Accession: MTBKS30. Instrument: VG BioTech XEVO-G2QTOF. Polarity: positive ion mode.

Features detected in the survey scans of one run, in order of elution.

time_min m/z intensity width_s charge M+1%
6.78 147.121 1.7e2 9 - -
6.78 97.028 1.3e2 6 - -
6.80 541.234 3.4e2 7 - -
6.80 249.058 2.8e2 4 - -
6.80 541.209 1.9e2 7 - -
6.80 1029.492 1.6e2 4 - -
6.80 169.979 1.4e2 16 - -
6.83 435.253 8.1e2 5 1 37
6.83 155.084 1.8e2 6 - -
6.83 405.274 1.7e2 11 - -
6.83 109.027 1.6e2 11 - -
6.83 163.043 1.3e2 6 - -
6.84 441.301 7.8e2 7 - -
6.84 439.286 2.3e2 4 - -
6.84 249.163 1.9e2 9 - -
6.84 295.204 1.8e2 18 - -
6.84 411.328 1.7e2 7 - -
6.85 419.253 3.7e2 5 - -
6.85 567.220 1.6e2 16 - -
6.85 417.228 1.5e2 9 - -
6.85 149.133 1.3e2 7 - -
6.87 530.307 3.6e2 4 1 23
6.87 171.100 2.7e2 11 - -
6.87 992.563 2.5e2 9 - -
6.87 408.305 2.1e2 8 - -
6.87 190.958 1.6e2 15 - -
6.87 188.955 1.4e2 3 - -
6.89 407.296 7.6e2 8 - -
6.89 304.123 7.4e2 5 - -
6.89 995.517 5.8e2 7 - -
6.89 284.605 5.4e2 8 - -
6.89 397.215 3.6e2 8 - -
6.89 531.322 2.8e2 8 - -
6.89 281.155 2.7e2 10 - -
6.89 996.507 2.3e2 12 - -
6.89 567.231 1.9e2 14 - -
6.89 147.116 1.7e2 7 - -
6.89 514.223 1.7e2 11 - -
6.91 498.258 5.6e2 8 - -
6.91 1014.484 4.6e2 8 - -
6.91 267.131 3.4e2 11 - -
6.91 263.142 3.1e2 16 - -
6.91 750.388 2.6e2 11 - -
6.91 228.196 2.1e2 11 - -
6.91 634.345 1.4e2 9 - -
6.91 506.301 1.2e2 11 - -
6.96 530.314 3.7e2 8 - -
6.96 274.618 2.0e2 9 - -
6.98 483.239 2.3e2 4 - -
7.00 465.227 7.8e2 7 - -
7.00 158.966 1.7e2 8 - -
7.00 609.266 1.4e2 15 - -
7.01 452.239 3.2e2 2 - -
7.01 158.958 2.8e2 4 - -
7.01 996.486 2.4e2 5 - -
7.01 436.246 1.8e2 9 - -
7.01 309.182 1.8e2 10 - -
7.01 443.310 1.4e2 6 - -
7.02 517.327 2.9e2 6 - -
7.02 269.188 1.5e2 7 - -
7.02 959.541 1.3e2 3 - -
7.03 183.138 2.0e2 4 - -
7.03 473.285 1.5e2 4 - -
7.04 399.234 3.2e2 4 - -
7.04 455.271 2.4e2 7 - -
7.04 533.227 2.4e2 5 - -
7.04 153.127 2.0e2 4 - -
7.04 125.098 1.5e2 6 - -
7.05 471.286 3.0e2 6 - -
7.05 533.216 2.0e2 4 - -
7.05 433.247 1.8e2 3 - -
7.05 515.324 1.7e2 5 - -
7.05 995.481 1.5e2 5 - -
7.06 423.282 1.6e2 5 - -
7.08 158.961 3.8e2 4 - -
7.08 567.219 3.1e2 3 - -
7.08 142.122 1.6e2 11 - -
7.08 546.290 1.5e2 10 - -
7.09 511.252 2.7e2 8 - -
7.09 530.313 2.1e2 4 - -
7.09 450.228 2.0e2 2 - -
7.09 495.260 1.2e2 5 - -
7.10 449.232 5.8e2 7 - -
7.10 110.020 4.1e2 8 - -
7.10 293.213 1.9e2 5 - -
7.10 528.258 1.8e2 5 - -
7.11 293.191 3.8e2 4 - -
7.11 284.044 2.4e2 5 - -
7.11 155.085 2.0e2 8 - -
7.13 1015.500 5.5e2 7 - -
7.13 267.636 3.8e2 8 - -
7.13 249.167 3.2e2 4 - -
7.13 184.988 2.0e2 19 - -
7.13 975.569 1.8e2 5 - -
7.13 199.170 1.3e2 10 - -
7.13 95.085 1.2e2 3 - -
7.15 187.097 4.2e2 4 - -
7.15 973.524 2.5e2 7 - -
7.15 305.121 2.4e2 6 - -
7.15 960.556 1.9e2 4 - -
